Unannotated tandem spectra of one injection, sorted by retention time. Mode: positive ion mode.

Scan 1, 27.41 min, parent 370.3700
353.3849 / 1.000; 329.1274 / 0.139; 286.3140 / 0.114; 248.3005 / 0.105; 195.0271 / 0.099; 179.1972 / 0.052; 148.1390 / 0.051; 230.2342 / 0.050; 343.3340 / 0.048; 216.2416 / 0.047

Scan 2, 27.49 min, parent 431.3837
244.2153 / 1.000; 413.4987 / 0.256; 245.2330 / 0.231; 163.1952 / 0.100; 226.2751 / 0.073; 375.2628 / 0.062; 149.1814 / 0.053; 272.3112 / 0.047; 208.1649 / 0.046; 321.1769 / 0.039

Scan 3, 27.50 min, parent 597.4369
580.6415 / 1.000; 579.6824 / 0.519; 539.5864 / 0.138; 284.3481 / 0.129; 578.8572 / 0.126; 541.6064 / 0.107; 537.6753 / 0.088; 581.6042 / 0.080; 572.7174 / 0.076; 534.6860 / 0.062

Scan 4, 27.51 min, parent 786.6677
562.4177 / 1.000; 786.6688 / 0.897; 674.5433 / 0.758; 184.0731 / 0.313; 476.3574 / 0.305; 408.2948 / 0.064; 588.4822 / 0.044; 632.5455 / 0.033

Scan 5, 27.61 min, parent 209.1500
191.2411 / 1.000; 173.2241 / 0.540; 149.1546 / 0.114; 192.2213 / 0.088; 125.1602 / 0.052; 153.1526 / 0.050; 167.1367 / 0.048; 166.1679 / 0.046; 174.0587 / 0.040; 131.1388 / 0.032

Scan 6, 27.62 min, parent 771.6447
659.7438 / 1.000; 753.6494 / 0.781; 630.8084 / 0.222; 715.5223 / 0.221; 697.7439 / 0.220; 711.7765 / 0.215; 519.5228 / 0.201; 658.7406 / 0.184; 632.8585 / 0.165; 735.6617 / 0.148

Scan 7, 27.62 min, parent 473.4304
455.5171 / 1.000; 417.3680 / 0.948; 456.4768 / 0.283; 413.4999 / 0.112; 437.4427 / 0.107; 454.7111 / 0.094; 173.2257 / 0.069; 418.4713 / 0.060; 209.0974 / 0.057; 361.3764 / 0.055

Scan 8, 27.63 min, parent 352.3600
268.3279 / 1.000; 226.2834 / 0.771; 254.3068 / 0.757; 142.1840 / 0.589; 212.2706 / 0.534; 198.2183 / 0.524; 184.1964 / 0.440; 156.1621 / 0.152; 125.1279 / 0.133; 333.3921 / 0.096

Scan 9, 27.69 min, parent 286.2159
227.1114 / 1.000; 245.1577 / 0.664; 228.2536 / 0.393; 153.1660 / 0.185; 206.2555 / 0.176; 187.1102 / 0.166; 174.9207 / 0.155; 184.1212 / 0.152; 179.1947 / 0.134; 270.1206 / 0.117

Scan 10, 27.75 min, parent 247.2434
149.1843 / 1.000; 135.1753 / 0.717; 229.2811 / 0.646; 109.1450 / 0.283; 123.1534 / 0.254; 230.2343 / 0.160; 189.1712 / 0.098; 124.9727 / 0.066; 111.1447 / 0.054; 190.2125 / 0.054

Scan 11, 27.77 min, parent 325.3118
123.1448 / 1.000; 269.2843 / 0.419; 181.2146 / 0.397; 111.1476 / 0.372; 129.0835 / 0.322; 163.2077 / 0.308; 153.1917 / 0.229; 139.1593 / 0.217; 149.1933 / 0.200; 125.1132 / 0.179

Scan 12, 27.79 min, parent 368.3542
341.2034 / 1.000; 142.1444 / 0.522; 327.2162 / 0.148; 228.9534 / 0.080; 338.6524 / 0.070; 151.1835 / 0.064; 325.7582 / 0.050

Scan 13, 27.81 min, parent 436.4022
391.4352 / 1.000; 418.5031 / 0.209; 314.3128 / 0.148; 313.3259 / 0.122; 379.4557 / 0.040; 380.4013 / 0.040; 392.1289 / 0.038

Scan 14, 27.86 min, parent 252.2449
153.2007 / 1.000; 180.9112 / 0.363; 113.1555 / 0.100; 234.2914 / 0.067; 235.2548 / 0.057; 154.1737 / 0.046; 210.1705 / 0.040

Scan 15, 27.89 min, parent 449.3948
337.3940 / 1.000; 431.5184 / 0.841; 391.4696 / 0.193; 393.4493 / 0.193; 413.4928 / 0.129; 225.2250 / 0.104; 432.4782 / 0.085; 338.1494 / 0.056

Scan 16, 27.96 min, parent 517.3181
499.5938 / 1.000; 461.4581 / 0.292; 377.4156 / 0.150; 391.4821 / 0.131; 485.5720 / 0.078; 471.6866 / 0.077; 443.4512 / 0.056; 405.4773 / 0.055; 395.4767 / 0.049; 445.4474 / 0.046

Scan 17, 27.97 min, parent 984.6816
227.2368 / 1.000; 967.9071 / 0.353; 199.2092 / 0.183; 966.7338 / 0.051; 359.2897 / 0.047; 487.4465 / 0.037; 331.3584 / 0.036; 871.9600 / 0.033; 337.3822 / 0.031

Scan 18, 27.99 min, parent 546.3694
528.6271 / 1.000; 529.5060 / 0.870; 459.4467 / 0.698; 527.5872 / 0.566; 489.5829 / 0.428; 490.5513 / 0.300; 511.6785 / 0.212; 501.5643 / 0.206; 488.5655 / 0.172; 434.5090 / 0.142

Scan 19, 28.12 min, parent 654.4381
582.3423 / 1.000; 636.7184 / 0.954; 637.5385 / 0.872; 195.0691 / 0.734; 594.6796 / 0.463; 645.5066 / 0.374; 595.6619 / 0.365; 591.7007 / 0.306; 635.7858 / 0.286; 597.9227 / 0.202

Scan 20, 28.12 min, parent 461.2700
405.2086 / 1.000; 404.2060 / 0.248; 349.1455 / 0.134; 348.1428 / 0.078; 123.0804 / 0.043; 443.3880 / 0.042; 149.0596 / 0.040; 347.1317 / 0.035; 109.1008 / 0.033; 456.0587 / 0.031

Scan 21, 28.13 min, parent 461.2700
405.4243 / 1.000; 404.4374 / 0.693; 403.4839 / 0.109; 406.3364 / 0.041

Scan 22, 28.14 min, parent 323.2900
267.2494 / 1.000; 137.1486 / 0.570; 197.2496 / 0.484; 123.1434 / 0.459; 151.1851 / 0.450; 183.2088 / 0.450; 253.3027 / 0.442; 179.1877 / 0.414; 165.1703 / 0.355; 111.1020 / 0.313

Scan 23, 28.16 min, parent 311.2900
151.1932 / 1.000; 143.0748 / 0.740; 165.1339 / 0.686; 227.2816 / 0.396; 199.1736 / 0.294; 276.2565 / 0.262; 214.1963 / 0.258; 209.1984 / 0.255; 163.1891 / 0.229

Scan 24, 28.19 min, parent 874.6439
857.8451 / 1.000; 689.8798 / 0.232; 856.9126 / 0.146; 762.8993 / 0.038

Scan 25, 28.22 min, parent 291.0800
273.3398 / 1.000; 123.1232 / 0.207; 151.1787 / 0.180; 207.2475 / 0.174; 175.0400 / 0.158; 263.1036 / 0.126; 231.2759 / 0.116; 274.2880 / 0.073; 192.2232 / 0.069; 136.0613 / 0.062

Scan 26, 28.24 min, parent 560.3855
419.4949 / 1.000; 542.5913 / 0.785; 541.6491 / 0.474; 504.4864 / 0.303; 503.4950 / 0.272; 543.5353 / 0.228; 459.4211 / 0.172; 461.5145 / 0.133; 502.6013 / 0.132; 515.5470 / 0.130

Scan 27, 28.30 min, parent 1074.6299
833.7418 / 1.000; 549.4695 / 0.292; 962.1079 / 0.218; 1057.9862 / 0.120; 1057.1145 / 0.115; 963.1504 / 0.107; 989.9293 / 0.089; 936.1014 / 0.070; 792.7017 / 0.067; 895.8611 / 0.067

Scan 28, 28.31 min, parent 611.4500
356.0695 / 1.000; 355.0686 / 0.690; 309.2780 / 0.351; 221.0839 / 0.161; 199.1323 / 0.149; 149.0443 / 0.133; 213.1476 / 0.130; 299.0611 / 0.124; 300.0619 / 0.102; 285.0088 / 0.101

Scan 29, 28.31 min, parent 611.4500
594.6688 / 1.000; 356.2308 / 0.266; 355.2401 / 0.166; 593.5246 / 0.128; 587.2242 / 0.087; 553.7117 / 0.049; 595.6202 / 0.037; 571.1573 / 0.033

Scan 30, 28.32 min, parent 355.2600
299.2943 / 1.000; 239.2826 / 0.214; 115.1554 / 0.152; 269.2783 / 0.126; 253.3042 / 0.119; 185.2038 / 0.071; 171.1621 / 0.065; 103.1369 / 0.059; 267.2149 / 0.045

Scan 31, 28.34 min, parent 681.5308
594.4247 / 1.000; 510.3676 / 0.637; 133.0855 / 0.265; 184.0731 / 0.143; 140.1429 / 0.138; 376.2592 / 0.131; 177.1118 / 0.106; 313.1616 / 0.081; 255.1202 / 0.074; 181.0837 / 0.066

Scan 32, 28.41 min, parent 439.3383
383.3998 / 1.000; 365.4264 / 0.385; 381.4520 / 0.221; 382.4624 / 0.206; 407.5000 / 0.144; 313.3895 / 0.129; 137.1327 / 0.127; 267.2952 / 0.109; 123.1216 / 0.107; 197.2365 / 0.106

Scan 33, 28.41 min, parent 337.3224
320.1499 / 1.000; 151.1808 / 0.203; 179.2061 / 0.170; 109.1067 / 0.103; 165.2148 / 0.101; 253.2949 / 0.092; 321.1574 / 0.090; 221.2346 / 0.085; 139.1364 / 0.078; 155.1900 / 0.063

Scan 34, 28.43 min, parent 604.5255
604.5251 / 1.000; 492.3993 / 0.152; 491.3927 / 0.090; 449.3953 / 0.081; 379.2678 / 0.033; 380.2744 / 0.032; 337.2703 / 0.025; 450.3974 / 0.018; 225.1451 / 0.007

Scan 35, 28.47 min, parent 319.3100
245.2880 / 1.000; 135.1138 / 0.401; 165.2098 / 0.377; 149.1577 / 0.361; 151.0744 / 0.332; 179.2053 / 0.306; 191.2144 / 0.270; 203.2323 / 0.196; 177.1994 / 0.180; 189.2439 / 0.173

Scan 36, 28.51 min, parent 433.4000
416.4836 / 1.000; 377.3270 / 0.916; 123.1232 / 0.515; 149.1902 / 0.429; 109.0939 / 0.348; 321.2267 / 0.275; 125.1612 / 0.182; 311.3296 / 0.172; 323.1322 / 0.141; 167.1630 / 0.114

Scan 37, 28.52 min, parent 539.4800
521.6880 / 1.000; 522.4936 / 0.968; 506.1824 / 0.220; 520.8236 / 0.192; 479.5605 / 0.191; 482.8520 / 0.141; 481.6960 / 0.140; 483.5786 / 0.110; 283.3141 / 0.080; 503.5980 / 0.067

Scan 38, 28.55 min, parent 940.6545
227.2395 / 1.000; 199.1939 / 0.423; 566.3091 / 0.377; 923.8485 / 0.251; 923.1794 / 0.091; 531.5375 / 0.036; 487.5338 / 0.035; 584.3417 / 0.034; 340.0692 / 0.031; 459.4209 / 0.030

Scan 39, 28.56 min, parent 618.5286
618.5319 / 1.000; 464.4031 / 0.703; 507.4081 / 0.590; 506.4061 / 0.287; 465.4097 / 0.280; 463.3977 / 0.259; 352.2779 / 0.119; 351.2733 / 0.107; 156.1381 / 0.079; 490.4182 / 0.056

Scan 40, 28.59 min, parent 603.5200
603.5183 / 1.000; 491.3915 / 0.510; 449.3954 / 0.344; 379.2682 / 0.325; 490.3729 / 0.190; 337.2720 / 0.123; 225.1454 / 0.082; 336.2500 / 0.053; 140.1067 / 0.040; 431.3848 / 0.037

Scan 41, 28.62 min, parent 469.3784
413.4413 / 1.000; 409.4811 / 0.392; 412.7221 / 0.289; 367.4208 / 0.253; 441.6780 / 0.202; 433.6659 / 0.201; 233.2859 / 0.198; 422.6517 / 0.157; 405.4845 / 0.134; 438.6747 / 0.134

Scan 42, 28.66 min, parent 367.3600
151.1852 / 1.000; 165.1823 / 0.913; 109.0848 / 0.614; 193.2154 / 0.580; 137.0747 / 0.523; 95.1164 / 0.481; 179.2298 / 0.435; 111.1500 / 0.347; 205.2536 / 0.314; 141.1855 / 0.218

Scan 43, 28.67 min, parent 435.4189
151.1836 / 1.000; 123.1254 / 0.351; 379.3792 / 0.302; 165.2153 / 0.260; 311.3881 / 0.229; 95.1161 / 0.157; 377.4414 / 0.138; 149.1116 / 0.125; 177.2173 / 0.122; 313.3570 / 0.115

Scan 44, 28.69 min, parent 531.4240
419.2996 / 1.000; 531.4251 / 0.532; 140.1068 / 0.250; 265.1768 / 0.118; 404.2762 / 0.105; 377.3018 / 0.102

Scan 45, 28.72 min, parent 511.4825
493.5405 / 1.000; 494.5873 / 0.289; 455.2625 / 0.283; 427.5227 / 0.161; 479.5767 / 0.140; 385.4288 / 0.136; 438.5327 / 0.109; 475.5098 / 0.089; 269.2830 / 0.085; 465.5642 / 0.068

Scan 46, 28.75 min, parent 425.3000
425.3042 / 1.000; 140.1432 / 0.339; 141.1465 / 0.177; 341.2470 / 0.067; 369.2464 / 0.034; 177.1272 / 0.025; 149.0596 / 0.020; 397.3106 / 0.020; 325.2332 / 0.017; 135.0800 / 0.012

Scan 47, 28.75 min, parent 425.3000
369.4372 / 1.000; 397.4767 / 0.244; 141.1748 / 0.137; 367.4090 / 0.133; 325.3913 / 0.079; 219.2078 / 0.062; 393.4602 / 0.048

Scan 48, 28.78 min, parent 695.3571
102.1277 / 1.000; 555.3224 / 0.328; 537.3116 / 0.273; 639.3787 / 0.240; 593.3755 / 0.225; 499.2603 / 0.214; 611.3848 / 0.182; 481.2486 / 0.155; 583.3187 / 0.133; 635.5206 / 0.049

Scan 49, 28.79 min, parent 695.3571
639.5834 / 1.000; 593.5990 / 0.783; 677.6852 / 0.605; 537.5535 / 0.199; 594.6601 / 0.167; 635.8162 / 0.166; 595.6907 / 0.141; 676.7444 / 0.138; 621.7274 / 0.099; 597.6372 / 0.080

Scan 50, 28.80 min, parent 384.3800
367.4001 / 1.000; 324.3656 / 0.560; 337.4080 / 0.253; 175.1714 / 0.182; 312.3736 / 0.171; 151.1916 / 0.164; 103.1135 / 0.135; 336.6587 / 0.098; 352.4031 / 0.096; 310.3830 / 0.092

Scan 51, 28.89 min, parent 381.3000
325.3911 / 1.000; 137.1634 / 0.129; 326.0871 / 0.116; 151.1995 / 0.075; 123.1155 / 0.064; 109.1458 / 0.053; 111.1299 / 0.043

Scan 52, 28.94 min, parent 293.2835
293.2799 / 1.000; 123.1165 / 0.211; 109.1009 / 0.198; 167.1426 / 0.140; 97.1010 / 0.139; 125.0957 / 0.137; 275.2729 / 0.130; 191.1790 / 0.120; 95.0854 / 0.115; 97.0646 / 0.112

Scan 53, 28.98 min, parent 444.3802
300.3253 / 1.000; 426.4295 / 0.448; 109.1010 / 0.445; 296.3303 / 0.430; 388.2092 / 0.319; 332.1486 / 0.110; 387.2052 / 0.070; 356.3521 / 0.057; 426.3325 / 0.047; 370.3668 / 0.046

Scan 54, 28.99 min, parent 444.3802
388.3969 / 1.000; 387.3827 / 0.265; 427.4878 / 0.179; 370.4328 / 0.086; 408.6993 / 0.057; 389.4060 / 0.036

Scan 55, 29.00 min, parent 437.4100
419.5113 / 1.000; 140.1703 / 0.376; 381.4136 / 0.350; 420.4689 / 0.124; 138.1285 / 0.087; 418.7612 / 0.059; 405.4925 / 0.046

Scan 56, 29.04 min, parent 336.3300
280.3419 / 1.000; 194.1853 / 0.507; 136.9191 / 0.409; 294.3151 / 0.396; 235.2298 / 0.375; 209.2135 / 0.276; 195.0812 / 0.264; 262.2975 / 0.248; 231.7418 / 0.223; 170.1712 / 0.220

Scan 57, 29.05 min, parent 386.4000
330.3620 / 1.000; 369.4295 / 0.988; 341.3936 / 0.742; 218.1573 / 0.700; 217.1964 / 0.638; 302.3408 / 0.349; 301.2520 / 0.325; 326.3446 / 0.295; 284.3203 / 0.231; 231.1916 / 0.231

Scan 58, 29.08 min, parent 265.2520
193.2407 / 1.000; 123.1057 / 0.690; 149.1950 / 0.637; 135.1569 / 0.384; 154.1525 / 0.343; 107.1411 / 0.134; 124.0408 / 0.118

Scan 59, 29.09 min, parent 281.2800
263.3246 / 1.000; 207.1749 / 0.168; 123.0900 / 0.164; 97.0956 / 0.159; 223.2507 / 0.105; 165.1984 / 0.104; 151.1965 / 0.096; 221.1645 / 0.077; 209.2542 / 0.040; 183.2059 / 0.035

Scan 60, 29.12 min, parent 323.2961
239.2946 / 1.000; 211.2667 / 0.686; 169.2052 / 0.525; 137.1585 / 0.452; 155.2013 / 0.291; 278.0336 / 0.273; 239.9803 / 0.123; 125.1674 / 0.099; 149.1736 / 0.086; 225.8997 / 0.081

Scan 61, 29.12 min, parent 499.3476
441.2904 / 1.000; 385.2281 / 0.351; 443.2326 / 0.214; 163.1113 / 0.214; 387.1775 / 0.063; 109.1009 / 0.060; 123.1162 / 0.049; 149.0591 / 0.041; 481.3613 / 0.039; 135.0802 / 0.036

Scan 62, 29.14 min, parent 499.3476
441.5177 / 1.000; 443.4311 / 0.679; 435.6670 / 0.359; 442.6946 / 0.156; 439.5184 / 0.097; 463.7003 / 0.086; 349.3979 / 0.057; 418.7301 / 0.052; 444.3859 / 0.050; 271.1797 / 0.048

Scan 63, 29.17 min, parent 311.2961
109.1011 / 1.000; 95.0855 / 0.980; 97.1009 / 0.958; 123.1167 / 0.945; 268.2988 / 0.763; 111.1166 / 0.588; 161.0958 / 0.552; 293.2810 / 0.534; 135.1162 / 0.378; 121.1010 / 0.377

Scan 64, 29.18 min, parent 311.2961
167.1873 / 1.000; 123.1340 / 0.937; 143.1629 / 0.901; 294.2658 / 0.616; 97.0657 / 0.426; 179.2253 / 0.401; 255.3030 / 0.357; 149.1879 / 0.316; 265.1859 / 0.254; 183.2325 / 0.190

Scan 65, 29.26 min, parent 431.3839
244.1981 / 1.000; 413.5091 / 0.207; 173.1662 / 0.192; 227.2642 / 0.164; 209.2526 / 0.113; 181.1814 / 0.101; 244.8706 / 0.099; 226.2769 / 0.076; 193.2406 / 0.076; 386.4237 / 0.054

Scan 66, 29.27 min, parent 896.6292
227.2671 / 1.000; 199.2496 / 0.519; 879.8491 / 0.350; 459.4833 / 0.060; 879.0439 / 0.057; 487.4587 / 0.051; 331.3570 / 0.035; 503.4555 / 0.035; 837.7554 / 0.032; 531.5400 / 0.031

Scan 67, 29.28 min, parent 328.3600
256.7174 / 1.000; 293.3397 / 0.951; 244.2790 / 0.856; 312.0372 / 0.702; 282.3366 / 0.571; 275.3243 / 0.373; 284.2340 / 0.320; 271.3383 / 0.245; 255.2276 / 0.222; 217.1748 / 0.222

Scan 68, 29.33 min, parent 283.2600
247.3102 / 1.000; 110.1311 / 0.088; 121.1130 / 0.083; 171.2099 / 0.079; 269.1732 / 0.071; 123.1270 / 0.064; 193.1983 / 0.062; 185.2382 / 0.055; 241.2365 / 0.048; 167.1964 / 0.048

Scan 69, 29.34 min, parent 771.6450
753.7651 / 1.000; 659.6969 / 0.996; 715.6653 / 0.424; 713.7543 / 0.365; 697.8199 / 0.306; 754.8811 / 0.211; 711.7925 / 0.189; 658.7673 / 0.188; 716.3876 / 0.184; 585.1893 / 0.170

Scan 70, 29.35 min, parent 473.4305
417.4664 / 1.000; 455.5431 / 0.745; 418.4453 / 0.070; 356.6961 / 0.037; 427.5251 / 0.035; 465.0489 / 0.031; 347.3306 / 0.030

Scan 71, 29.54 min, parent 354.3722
103.1037 / 1.000; 337.3748 / 0.805; 175.1207 / 0.672; 309.3771 / 0.587; 296.3577 / 0.217; 111.1228 / 0.123; 319.3976 / 0.102; 125.1354 / 0.077; 267.2311 / 0.071; 308.3456 / 0.058

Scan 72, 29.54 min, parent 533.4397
533.4408 / 1.000; 421.3148 / 0.520; 309.1902 / 0.363; 140.1066 / 0.088; 294.1666 / 0.088; 379.3170 / 0.085; 267.1924 / 0.051; 505.4447 / 0.041; 281.1950 / 0.037; 443.3850 / 0.020

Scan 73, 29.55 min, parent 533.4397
421.5177 / 1.000; 309.3302 / 0.274; 505.6961 / 0.053; 420.6686 / 0.052; 422.4251 / 0.046; 294.2832 / 0.038; 310.0601 / 0.032

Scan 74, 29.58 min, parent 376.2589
236.2778 / 1.000; 293.2798 / 0.135; 110.1201 / 0.086; 207.2105 / 0.061; 237.1635 / 0.044; 331.3737 / 0.033; 320.3606 / 0.031

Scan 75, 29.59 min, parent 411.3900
355.4207 / 1.000; 138.1440 / 0.714; 140.1454 / 0.343; 169.1923 / 0.330; 151.1014 / 0.232; 379.4187 / 0.200; 287.2709 / 0.197; 247.2898 / 0.168; 299.3515 / 0.156; 155.1844 / 0.138

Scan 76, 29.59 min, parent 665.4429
647.5758 / 1.000; 646.5706 / 0.711; 605.5107 / 0.524; 184.0730 / 0.451; 534.4446 / 0.317; 553.3365 / 0.264; 497.2717 / 0.253; 533.4553 / 0.230; 496.2686 / 0.181; 535.4439 / 0.178

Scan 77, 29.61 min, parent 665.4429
646.7762 / 1.000; 647.7656 / 0.668; 609.5766 / 0.247; 605.7136 / 0.239; 608.7428 / 0.089; 604.8149 / 0.085; 591.6707 / 0.075; 607.7011 / 0.060; 553.6416 / 0.051; 533.6185 / 0.048

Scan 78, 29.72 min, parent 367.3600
151.1535 / 1.000; 241.2964 / 0.891; 254.3060 / 0.719; 268.3142 / 0.599; 123.1384 / 0.543; 213.2433 / 0.515; 350.3236 / 0.502; 309.3517 / 0.452; 225.2393 / 0.361; 99.0897 / 0.343

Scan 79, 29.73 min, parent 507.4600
507.4554 / 1.000; 394.3264 / 0.116; 395.3300 / 0.090; 351.3224 / 0.044; 282.2018 / 0.044; 352.3258 / 0.043; 239.1974 / 0.021; 281.1954 / 0.018; 283.2056 / 0.017; 393.3212 / 0.016

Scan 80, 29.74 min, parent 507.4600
281.3499 / 1.000; 283.3484 / 0.780; 491.7010 / 0.371; 240.2902 / 0.302; 492.6779 / 0.164; 127.1139 / 0.129

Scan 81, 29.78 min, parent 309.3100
291.3512 / 1.000; 123.1344 / 0.259; 109.0633 / 0.226; 179.2209 / 0.120; 165.1469 / 0.116; 207.2644 / 0.111; 151.1699 / 0.103; 137.0786 / 0.069; 225.2694 / 0.068; 253.3098 / 0.067

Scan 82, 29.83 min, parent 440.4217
422.5111 / 1.000; 423.4523 / 0.606; 421.5096 / 0.315; 384.2892 / 0.250; 395.4337 / 0.093; 405.4564 / 0.090; 394.3860 / 0.065; 383.3569 / 0.058; 408.4856 / 0.039; 354.7325 / 0.038

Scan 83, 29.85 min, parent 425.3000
377.3520 / 1.000; 378.3551 / 0.357; 369.2410 / 0.138; 313.1791 / 0.056; 195.1372 / 0.055; 361.3571 / 0.052; 140.1430 / 0.039; 135.0800 / 0.036; 215.1423 / 0.036; 149.0594 / 0.031

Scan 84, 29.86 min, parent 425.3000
369.3611 / 1.000; 195.1889 / 0.131; 407.4608 / 0.126; 303.3218 / 0.102; 313.2388 / 0.051; 406.4976 / 0.032; 215.2200 / 0.032

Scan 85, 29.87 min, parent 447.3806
391.3949 / 1.000; 431.3112 / 0.886; 387.4487 / 0.429; 430.4799 / 0.426; 237.2482 / 0.178; 400.4915 / 0.171; 302.7386 / 0.164; 419.6780 / 0.157; 402.8646 / 0.150; 363.4158 / 0.140

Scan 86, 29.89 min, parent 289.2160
219.2268 / 1.000; 201.1736 / 0.394; 121.1170 / 0.331; 179.2039 / 0.313; 202.2079 / 0.177; 165.0156 / 0.162; 255.2840 / 0.154; 220.1395 / 0.135; 150.0471 / 0.117; 243.1158 / 0.103

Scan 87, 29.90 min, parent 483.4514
427.3018 / 1.000; 466.5632 / 0.289; 464.7511 / 0.274; 255.2013 / 0.159; 423.5025 / 0.134; 447.6984 / 0.083; 428.2662 / 0.081; 451.6628 / 0.071; 409.5024 / 0.065; 381.6871 / 0.065

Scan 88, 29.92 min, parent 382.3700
365.4135 / 1.000; 355.8842 / 0.197; 363.3684 / 0.166; 280.2360 / 0.145; 321.2706 / 0.131; 153.1988 / 0.114; 322.3685 / 0.096; 111.1449 / 0.090; 234.2612 / 0.076; 269.2579 / 0.071

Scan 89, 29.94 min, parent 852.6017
199.2218 / 1.000; 835.8622 / 0.586; 834.7382 / 0.113; 487.4600 / 0.076; 459.5514 / 0.068; 199.9495 / 0.049; 503.5609 / 0.041; 531.5934 / 0.033; 359.4123 / 0.031

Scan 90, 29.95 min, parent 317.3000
299.3552 / 1.000; 93.0741 / 0.819; 191.2413 / 0.431; 75.1095 / 0.216; 233.2665 / 0.211; 149.1101 / 0.164; 107.0394 / 0.152; 163.2112 / 0.147; 135.0867 / 0.141; 243.2850 / 0.117

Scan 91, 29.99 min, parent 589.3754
477.5265 / 1.000; 571.6243 / 0.460; 365.4445 / 0.156; 544.6114 / 0.149; 570.6819 / 0.138; 531.5801 / 0.133; 533.5747 / 0.128; 572.5739 / 0.089; 476.7310 / 0.087; 529.6245 / 0.072

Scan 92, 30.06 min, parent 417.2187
361.2438 / 1.000; 363.2709 / 0.125; 399.4366 / 0.117; 375.2775 / 0.088; 319.2192 / 0.064; 398.4606 / 0.046; 305.1583 / 0.042

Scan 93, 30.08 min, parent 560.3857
542.6378 / 1.000; 541.6057 / 0.820; 473.4434 / 0.691; 543.5362 / 0.468; 503.5537 / 0.226; 515.5130 / 0.206; 504.5374 / 0.176; 501.6781 / 0.139; 497.5215 / 0.136; 502.5375 / 0.117

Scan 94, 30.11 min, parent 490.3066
472.4742 / 1.000; 473.4814 / 0.186; 427.4491 / 0.183; 434.3652 / 0.147; 471.8021 / 0.127; 416.4004 / 0.071; 455.4285 / 0.056; 378.4412 / 0.048

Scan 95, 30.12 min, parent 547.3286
140.1431 / 1.000; 292.2032 / 0.922; 109.1008 / 0.873; 123.1159 / 0.840; 487.4113 / 0.824; 528.4113 / 0.637; 529.4742 / 0.464; 489.4310 / 0.459; 418.2197 / 0.436; 121.1007 / 0.428

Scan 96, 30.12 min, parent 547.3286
529.6213 / 1.000; 487.5890 / 0.278; 528.6711 / 0.261; 530.5570 / 0.211; 491.5275 / 0.188; 489.5429 / 0.158; 490.5847 / 0.145; 292.3283 / 0.138; 511.6201 / 0.106; 502.6909 / 0.095

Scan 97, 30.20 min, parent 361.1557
305.2324 / 1.000; 137.1766 / 0.120; 307.2740 / 0.102; 343.4224 / 0.102; 263.1763 / 0.096; 319.2744 / 0.094; 119.1155 / 0.049; 115.0617 / 0.031

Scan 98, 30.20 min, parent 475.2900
418.3903 / 1.000; 419.3285 / 0.783; 417.4161 / 0.163; 419.9587 / 0.054

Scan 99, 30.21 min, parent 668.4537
196.1826 / 1.000; 196.8323 / 0.129; 195.1117 / 0.108; 650.6761 / 0.058; 610.6356 / 0.033

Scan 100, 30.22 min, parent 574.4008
474.4318 / 1.000; 556.5674 / 0.828; 473.4070 / 0.815; 555.6280 / 0.690; 515.4811 / 0.470; 475.4222 / 0.429; 518.6755 / 0.396; 516.5714 / 0.271; 461.5190 / 0.255; 557.5405 / 0.250

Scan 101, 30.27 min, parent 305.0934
263.2014 / 1.000; 251.1895 / 0.515; 287.3571 / 0.293; 175.2038 / 0.101; 165.1963 / 0.071; 245.2863 / 0.047; 179.2318 / 0.041; 247.3017 / 0.038; 137.1768 / 0.034; 251.8695 / 0.033

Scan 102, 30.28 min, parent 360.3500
305.0929 / 1.000; 263.0457 / 0.484; 191.1061 / 0.375; 342.2772 / 0.162; 192.1098 / 0.132; 307.1089 / 0.105; 304.0789 / 0.096; 251.0462 / 0.087; 319.1093 / 0.084; 115.0752 / 0.073

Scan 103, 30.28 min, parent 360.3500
305.1884 / 1.000; 115.1449 / 0.226; 307.2714 / 0.175; 305.9563 / 0.167; 319.2634 / 0.142; 191.2065 / 0.116; 263.2451 / 0.114

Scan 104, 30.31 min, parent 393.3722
376.4153 / 1.000; 151.1439 / 0.302; 337.3753 / 0.289; 191.1879 / 0.157; 123.1450 / 0.121; 165.2055 / 0.090; 309.3768 / 0.062; 323.3802 / 0.054; 163.2087 / 0.046; 281.3290 / 0.042

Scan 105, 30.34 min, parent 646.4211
628.6033 / 1.000; 174.2069 / 0.606; 533.6682 / 0.303; 156.1408 / 0.265; 534.5777 / 0.235; 629.6875 / 0.091; 473.3857 / 0.051; 627.4339 / 0.048; 588.8009 / 0.048; 590.7258 / 0.047

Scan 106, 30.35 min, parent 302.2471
258.2702 / 1.000; 133.1226 / 0.562; 203.2581 / 0.519; 215.1899 / 0.458; 199.0066 / 0.396; 142.1100 / 0.219; 148.1923 / 0.186; 135.0884 / 0.147; 67.0511 / 0.145; 161.9369 / 0.131

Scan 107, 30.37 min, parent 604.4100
227.2731 / 1.000; 228.2647 / 0.297; 491.5493 / 0.151; 132.1325 / 0.105; 586.5934 / 0.097; 363.2346 / 0.044; 341.1395 / 0.038; 585.7682 / 0.035; 229.1571 / 0.034; 595.3958 / 0.033

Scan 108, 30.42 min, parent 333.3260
277.2871 / 1.000; 165.1842 / 0.924; 179.2177 / 0.759; 151.1837 / 0.743; 109.1503 / 0.705; 275.3413 / 0.425; 193.2319 / 0.365; 221.2748 / 0.342; 316.3844 / 0.255; 259.2958 / 0.220

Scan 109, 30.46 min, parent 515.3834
109.1010 / 1.000; 149.0592 / 0.950; 123.1167 / 0.949; 459.2636 / 0.942; 135.0800 / 0.878; 403.2008 / 0.633; 140.0696 / 0.577; 123.0803 / 0.570; 121.1009 / 0.523; 95.0862 / 0.488

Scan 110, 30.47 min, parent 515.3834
497.5778 / 1.000; 459.4469 / 0.334; 496.7689 / 0.250; 498.5366 / 0.140; 473.4614 / 0.122; 479.5632 / 0.085; 455.5297 / 0.080; 393.4401 / 0.048; 456.7099 / 0.048; 395.4687 / 0.043

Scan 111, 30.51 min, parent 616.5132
504.5658 / 1.000; 462.5361 / 0.429; 586.6860 / 0.413; 601.6808 / 0.369; 432.5318 / 0.186; 544.6596 / 0.158; 530.6360 / 0.093; 557.6127 / 0.079; 478.5656 / 0.073; 571.6580 / 0.068

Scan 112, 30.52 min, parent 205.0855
135.1091 / 1.000; 187.1839 / 0.365; 163.1381 / 0.310; 163.9796 / 0.102; 135.9653 / 0.088; 176.2216 / 0.065; 191.1861 / 0.056; 109.0325 / 0.048; 133.1177 / 0.037

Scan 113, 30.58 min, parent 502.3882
457.4017 / 1.000; 484.5740 / 0.860; 485.5517 / 0.616; 445.4732 / 0.469; 446.4207 / 0.393; 331.2720 / 0.172; 295.3563 / 0.070; 458.4321 / 0.067; 417.6842 / 0.061; 443.7118 / 0.050

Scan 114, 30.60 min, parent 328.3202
300.3253 / 1.000; 310.3098 / 0.487; 298.3100 / 0.311; 97.1010 / 0.126; 282.3149 / 0.111; 212.2365 / 0.086; 156.1743 / 0.086; 111.1167 / 0.076; 267.2677 / 0.038

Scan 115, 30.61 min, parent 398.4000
380.3875 / 1.000; 355.3756 / 0.465; 398.3948 / 0.210; 183.1739 / 0.079; 356.3788 / 0.068; 99.0802 / 0.058; 354.3721 / 0.049; 338.3764 / 0.031

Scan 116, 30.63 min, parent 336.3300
318.3933 / 1.000; 180.2328 / 0.210; 97.1355 / 0.190; 192.1950 / 0.184; 206.2166 / 0.178; 194.2028 / 0.170; 220.2743 / 0.162; 111.0673 / 0.156; 208.2381 / 0.118; 248.3053 / 0.118

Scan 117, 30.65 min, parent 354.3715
175.1865 / 1.000; 294.3197 / 0.169; 319.3796 / 0.112; 310.3574 / 0.095; 267.2179 / 0.058; 297.2873 / 0.057; 240.1084 / 0.053

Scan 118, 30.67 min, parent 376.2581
293.2863 / 1.000; 250.2203 / 0.795; 359.4016 / 0.636; 319.3866 / 0.490; 320.3284 / 0.410; 341.3593 / 0.213; 316.3921 / 0.150; 340.3445 / 0.124; 109.0985 / 0.120; 288.3189 / 0.086

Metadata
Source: Homo sapiens
Acquired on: LTQ Orbitrap Velos
Run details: treatment: mock infection; method: lipidomics LC-MS/MS positive mode, HSS T3 column, LTQ Orbitrap Velos; time: 12 h; material: primary human airway epithelial cells
Study: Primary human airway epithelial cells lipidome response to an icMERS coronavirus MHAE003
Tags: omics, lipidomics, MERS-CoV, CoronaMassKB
